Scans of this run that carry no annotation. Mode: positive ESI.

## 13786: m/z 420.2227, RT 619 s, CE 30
59.0603;79
74.0962;100
97.0650;79
99.0434;66

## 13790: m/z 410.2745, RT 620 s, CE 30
50.0226;87
101.0596;100
161.2008;90
224.1021;83

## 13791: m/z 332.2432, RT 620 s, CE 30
64.5483;66
169.0860;100
179.5357;62
238.3692;62
242.9820;63

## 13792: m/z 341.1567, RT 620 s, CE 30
52.8288;74
57.3211;69
121.2131;58
156.1952;63
166.7882;60
341.1576;100

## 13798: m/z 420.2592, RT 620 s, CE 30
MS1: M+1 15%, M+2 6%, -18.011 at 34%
59.0601;100
74.0961;75
113.0726;77
231.8330;77
242.0870;81
334.0127;75

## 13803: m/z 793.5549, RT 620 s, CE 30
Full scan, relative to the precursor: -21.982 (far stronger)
86.0962;5
124.9996;2
146.9816;8
184.0731;100
587.5029;1
588.5081;2
609.4871;2
610.4897;6
734.4773;2
793.5541;2

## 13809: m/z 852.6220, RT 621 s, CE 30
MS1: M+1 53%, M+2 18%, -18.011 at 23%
155.2339;13
184.0730;100
216.3220;13
366.4642;13
368.3500;17
754.3849;14

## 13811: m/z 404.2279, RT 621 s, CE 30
51.1527;30
59.0603;32
64.1254;32
64.5237;32
88.1121;100
90.7628;31
177.7237;31
309.9458;36

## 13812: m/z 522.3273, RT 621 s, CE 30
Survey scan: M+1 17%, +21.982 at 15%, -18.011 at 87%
88.1120;100
108.0447;76
110.4123;75
111.5449;77
114.3620;73
133.7487;81
185.7014;75
367.7400;93

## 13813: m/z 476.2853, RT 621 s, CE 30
59.0603;72
88.1123;100
102.1275;59
136.9747;34
178.0034;38
251.9919;46
265.9896;41
342.8758;48
422.7211;38

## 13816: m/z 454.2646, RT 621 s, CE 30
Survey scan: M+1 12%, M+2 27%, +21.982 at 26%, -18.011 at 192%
77.9694;74
88.1121;100
132.8876;80
188.2279;83

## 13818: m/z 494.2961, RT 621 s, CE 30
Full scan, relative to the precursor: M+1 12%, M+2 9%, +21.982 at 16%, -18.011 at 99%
72.8936;79
107.3070;80
170.0927;90
223.7285;100
238.3929;80

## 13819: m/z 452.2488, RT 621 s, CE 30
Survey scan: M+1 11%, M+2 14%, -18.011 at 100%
51.4559;63
62.6004;66
81.5655;73
89.0598;100
94.0982;69
96.1184;69
113.5933;65
119.5704;61

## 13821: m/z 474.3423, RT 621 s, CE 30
59.0602;84
62.2284;34
63.8588;33
78.8373;39
88.1120;100
203.2177;36

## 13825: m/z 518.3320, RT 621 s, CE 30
58.2820;55
88.1118;100
97.4232;71
99.4860;57
102.1276;89

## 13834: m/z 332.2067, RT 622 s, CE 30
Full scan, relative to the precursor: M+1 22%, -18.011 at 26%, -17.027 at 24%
65.7304;59
78.1772;50
88.1118;100
166.6565;54
169.0859;70
226.7733;61

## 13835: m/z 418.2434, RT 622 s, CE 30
59.0603;45
63.9642;44
74.0961;56
88.1118;100
349.9153;45

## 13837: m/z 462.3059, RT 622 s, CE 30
56.1294;37
59.0602;44
62.4272;37
65.8237;35
76.3650;36
81.8588;34
88.1118;100
102.1277;92

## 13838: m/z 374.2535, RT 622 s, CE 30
59.0604;59
67.0441;39
74.0966;48
88.1119;100
123.0808;44
152.0775;37
171.0928;35
251.7226;34

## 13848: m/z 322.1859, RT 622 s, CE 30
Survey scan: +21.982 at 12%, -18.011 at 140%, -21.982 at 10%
54.7900;70
77.2619;68
81.0056;77
84.4584;88
108.9030;70
159.3567;100

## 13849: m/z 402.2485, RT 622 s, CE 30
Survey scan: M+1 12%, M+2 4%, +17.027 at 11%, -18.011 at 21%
59.0604;25
81.0944;24
88.1120;100
102.1275;45

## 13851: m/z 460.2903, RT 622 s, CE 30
59.0604;37
88.1121;52
102.1271;42
119.0850;100
139.9269;37
159.0655;70
178.1488;38
331.6636;36
383.3155;91

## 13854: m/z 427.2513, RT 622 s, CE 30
59.0604;83
88.1118;100
221.2505;38
297.0624;50
375.7932;42
427.2504;89

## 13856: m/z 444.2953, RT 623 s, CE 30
52.9636;36
86.1205;34
88.1121;100
92.8622;37
181.7953;42
436.4628;41

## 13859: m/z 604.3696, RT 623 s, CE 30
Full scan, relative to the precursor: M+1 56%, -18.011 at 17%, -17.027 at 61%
88.1121;50
189.1731;39
234.9171;38
254.7978;39
275.0066;41
427.2544;100
489.1460;54

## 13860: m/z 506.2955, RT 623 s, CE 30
66.1708;28
72.2788;26
88.1120;100
90.9015;28
115.2060;29
245.6694;29
313.2482;26

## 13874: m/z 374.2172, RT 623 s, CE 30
60.2703;35
68.7833;30
74.0963;46
88.1122;100
271.6927;29

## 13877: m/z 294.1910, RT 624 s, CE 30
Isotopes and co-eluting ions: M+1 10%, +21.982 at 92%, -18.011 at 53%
61.3737;93
73.2285;89
82.4578;97
113.1530;100
203.2882;97

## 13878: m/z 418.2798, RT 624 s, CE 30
59.0603;37
74.0960;37
88.1120;100
113.1252;33
175.0253;28

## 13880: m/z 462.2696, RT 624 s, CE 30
57.2756;39
70.3260;40
74.3733;40
88.1118;100
102.1275;55
227.8145;43

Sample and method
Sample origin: Caenorhabditis elegans
Acquired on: Thermo Orbitrap ID-X Tribrid
Time: day 1 adult
Genotype: osm-8(dr170) mutant
Medium: NGM plates with OP50, 51 mM NaCl
Method: positive mode lipidomics, C18
Material: whole worms (day 1 adults)
This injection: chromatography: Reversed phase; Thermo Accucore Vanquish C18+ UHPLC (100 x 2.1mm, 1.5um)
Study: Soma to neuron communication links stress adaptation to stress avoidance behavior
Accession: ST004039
